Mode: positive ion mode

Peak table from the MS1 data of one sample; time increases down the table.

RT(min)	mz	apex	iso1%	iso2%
1.06	131.047	4.6e1	-	-
1.07	431.964	6.9e1	43	36
1.09	179.051	4.9e1	-	-
1.11	157.015	6.1e1	-	-
1.13	346.044	5.2e1	-	-
1.15	307.076	4.4e1	-	-
1.16	179.049	1.1e2	-	-
1.16	260.971	3.6e1	-	-
1.17	310.087	1.1e2	-	-
1.23	256.080	8.2e1	-	-
1.23	124.040	7.9e1	-	-
1.27	683.984	5.5e1	43	-
1.27	769.066	4.2e1	-	-
1.28	461.984	1.3e2	-	-
1.28	938.912	7.5e1	-	-
1.28	570.093	7.0e1	-	-
1.28	490.143	5.8e1	-	-
1.28	902.958	4.7e1	-	-
1.28	733.106	3.7e1	-	-
1.29	731.098	1.3e2	-	-
1.29	478.956	5.1e1	-	-
1.29	447.991	4.1e1	-	-
1.29	463.988	4.1e1	-	-
1.29	499.936	3.9e1	-	-
1.29	424.029	3.8e1	-	-
1.30	356.148	8.2e1	-	-
1.30	115.038	7.6e1	-	-
1.30	436.129	4.2e1	-	-
1.31	348.065	6.3e1	-	-
1.31	205.033	6.0e1	-	-
1.31	146.093	5.7e1	-	-
1.33	124.039	1.2e2	-	-
1.34	261.056	3.4e1	-	-
1.35	169.036	3.9e1	-	-
1.37	158.002	4.4e1	-	-
1.37	130.966	3.7e1	-	-
1.41	158.963	6.7e1	-	-
1.41	189.038	4.0e1	-	-
1.42	150.058	1.0e2	-	-
1.43	133.035	8.2e1	-	-
1.43	346.042	4.7e1	-	-
1.45	162.022	9.4e1	-	-
1.45	615.162	1.2e2	-	-
1.45	340.075	1.1e2	-	-
1.45	251.067	5.0e1	-	-
1.45	669.080	4.3e1	33	-
1.46	308.516	8.8e1	-	-
1.46	332.132	5.3e1	-	-
1.46	668.075	4.5e1	-	-
1.46	360.998	4.5e1	-	-
1.46	308.593	4.1e1	-	-
1.46	261.058	3.8e1	-	-
1.47	233.057	1.4e2	18	-
1.47	251.071	5.6e1	-	-
1.47	362.002	4.9e1	-	-
1.47	175.117	4.4e1	12	-
1.47	613.142	3.8e1	-	-
1.48	665.092	5.3e1	-	-
1.50	542.057	3.6e1	-	-
1.51	524.044	5.2e1	-	-
1.51	428.031	3.9e1	-	-
1.51	123.054	3.5e1	-	-
1.57	307.074	7.2e1	-	-
1.58	158.005	4.5e1	-	-
1.58	128.952	4.0e1	-	-
1.60	175.119	3.5e1	-	-
1.62	436.134	6.7e1	-	-
1.65	326.965	1.3e2	19	-
1.65	277.033	8.6e1	-	-
1.65	299.978	5.1e1	-	-
1.65	229.975	4.8e1	-	-
1.65	228.009	4.3e1	-	-
1.65	261.058	4.1e1	-	-
1.66	228.966	1.3e2	-	-
1.66	285.940	5.0e1	-	-
1.67	326.960	1.4e2	-	-
1.67	298.011	8.6e1	-	-
1.67	414.975	4.4e1	-	-
1.67	189.040	3.7e1	-	-
1.67	117.019	3.5e1	-	-
1.67	215.941	3.8e1	-	-
1.75	502.105	1.1e2	-	-
1.75	436.136	8.2e1	-	-
1.78	158.965	8.4e1	-	-
1.79	270.096	1.2e2	-	-
1.79	124.041	6.0e1	-	-
1.81	173.140	9.4e1	-	-
1.82	484.101	3.5e1	-	-
1.83	408.101	9.4e1	-	-
1.83	600.157	4.8e1	38	-
1.83	186.958	3.9e1	-	-
1.86	387.141	3.6e1	-	-
1.87	482.103	4.2e1	-	-
1.87	186.960	3.6e1	-	-
1.88	538.110	1.3e2	27	-
1.88	312.127	9.9e1	-	-
1.88	298.566	9.2e1	-	-
1.88	666.052	8.9e1	-	-
1.88	275.560	6.1e1	-	-
1.88	308.579	5.8e1	-	-
